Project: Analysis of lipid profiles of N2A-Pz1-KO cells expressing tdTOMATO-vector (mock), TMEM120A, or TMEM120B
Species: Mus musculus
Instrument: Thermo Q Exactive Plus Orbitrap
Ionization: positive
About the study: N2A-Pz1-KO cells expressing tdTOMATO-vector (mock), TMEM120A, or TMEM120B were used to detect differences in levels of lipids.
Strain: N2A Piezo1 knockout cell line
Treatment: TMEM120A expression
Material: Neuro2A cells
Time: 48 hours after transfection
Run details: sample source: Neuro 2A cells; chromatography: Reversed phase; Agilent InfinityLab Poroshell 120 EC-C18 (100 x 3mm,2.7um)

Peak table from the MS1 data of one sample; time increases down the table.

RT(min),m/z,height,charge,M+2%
9.46,332.2269,1.0e5,-,-
9.47,476.3000,2.8e5,-,-
9.47,504.3433,2.2e5,-,-
9.47,608.3908,1.9e5,-,-
9.47,652.4170,1.6e5,-,-
9.47,1046.6240,1.1e5,-,-
9.48,353.2637,2.1e5,-,-
9.48,531.8295,1.5e5,-,-
9.48,450.4148,1.4e5,-,-
9.48,556.3231,1.4e5,-,-
9.49,380.3362,8.4e5,-,-
9.49,350.3257,4.0e5,-,-
9.49,562.4011,2.9e5,-,-
9.49,355.1896,1.7e5,-,-
9.49,663.5213,1.5e5,-,-
9.49,650.4014,1.1e5,1,-
9.49,882.5814,9.5e4,-,-
9.49,550.2894,6.6e5,-,-
9.49,548.2950,4.5e5,1,-
9.49,344.3515,1.8e5,-,-
9.49,463.2816,1.0e5,-,-
9.50,431.3916,8.6e5,-,-
9.50,548.3506,5.6e5,1,-
9.50,361.2336,3.5e5,-,-
9.50,576.4162,2.7e5,1,-
9.50,724.4742,2.0e5,-,-
9.50,363.3096,1.9e5,-,-
9.50,892.6547,1.2e5,-,-
9.50,632.2606,1.1e5,-,-
9.51,428.3364,6.0e5,-,-
9.51,474.3950,2.4e5,-,-
9.51,540.3284,1.7e5,-,-
9.51,399.2353,1.6e5,-,-
9.51,385.2916,1.4e5,-,-
9.51,576.3289,1.4e5,-,-
9.51,477.3575,1.3e5,-,-
9.51,649.5054,1.0e5,-,-
9.52,433.3314,1.1e5,-,-
9.52,563.4038,1.0e5,-,-
9.52,508.3022,1.0e5,-,-
9.52,319.2624,9.2e4,-,-
9.53,440.2787,4.1e5,1,-
9.53,588.3432,2.7e5,1,-
9.53,368.3152,2.1e5,-,-
9.53,848.6289,1.6e5,1,-
9.53,367.3198,1.1e5,-,-
9.53,388.3930,9.9e4,-,-
9.54,476.2746,3.2e5,-,-
9.54,432.3947,1.4e5,-,-
9.55,398.2318,5.1e5,-,-
9.55,975.6391,2.4e5,-,-
9.55,457.3346,1.5e5,-,-
9.55,464.4300,1.3e5,-,-
9.55,357.2159,1.2e5,-,-
9.55,1000.6418,9.8e4,-,-
9.55,442.3157,1.4e5,-,-
9.55,383.1398,1.3e5,-,-
9.55,436.2816,1.0e5,-,-
9.56,352.2605,5.6e5,-,-
9.56,513.3184,4.5e5,-,-
9.56,423.2862,3.7e5,-,-
9.56,534.3547,2.9e5,-,-
9.56,609.3384,2.6e5,-,-
9.56,406.3883,1.8e5,-,-
9.56,634.4066,1.8e5,1,-
9.56,1007.6074,1.8e5,1,-
9.56,460.3263,1.7e5,-,-
9.56,344.3152,1.3e5,-,-
9.56,426.2630,1.2e5,-,-
9.56,933.5922,1.1e5,-,-
9.56,598.3708,1.0e5,-,-
9.56,353.3042,9.7e4,-,-
9.57,316.2839,3.3e5,1,-
9.57,976.6422,1.5e5,-,-
9.57,842.5866,1.3e5,-,-
9.58,339.2887,8.2e5,1,-
9.58,666.4327,5.3e5,1,-
9.58,804.6026,2.7e5,1,-
9.58,429.3396,1.7e5,-,-
9.58,628.3525,1.5e5,-,-
9.58,351.3290,9.4e4,-,-
9.59,336.3100,8.3e5,1,-
9.59,495.3078,1.8e5,-,-
9.59,1024.7298,1.6e5,1,-
9.60,444.4038,2.1e5,-,-
9.60,354.2576,2.0e5,-,-
9.60,570.4712,1.5e5,-,-
9.60,544.8373,1.3e5,-,-
9.60,688.4145,1.2e5,-,-
9.61,528.3914,7.8e5,-,-
9.61,384.3099,6.3e5,1,-
9.61,319.2836,4.3e5,1,-
9.61,1025.6543,3.1e5,1,-
9.61,609.4587,2.1e5,1,-
9.61,514.3224,1.3e5,-,-
9.61,485.5030,1.0e5,-,-
9.61,354.2842,9.2e4,-,-
9.61,1050.7456,6.3e5,1,23
9.61,456.3309,4.1e5,-,-
9.61,627.3502,3.7e5,-,-
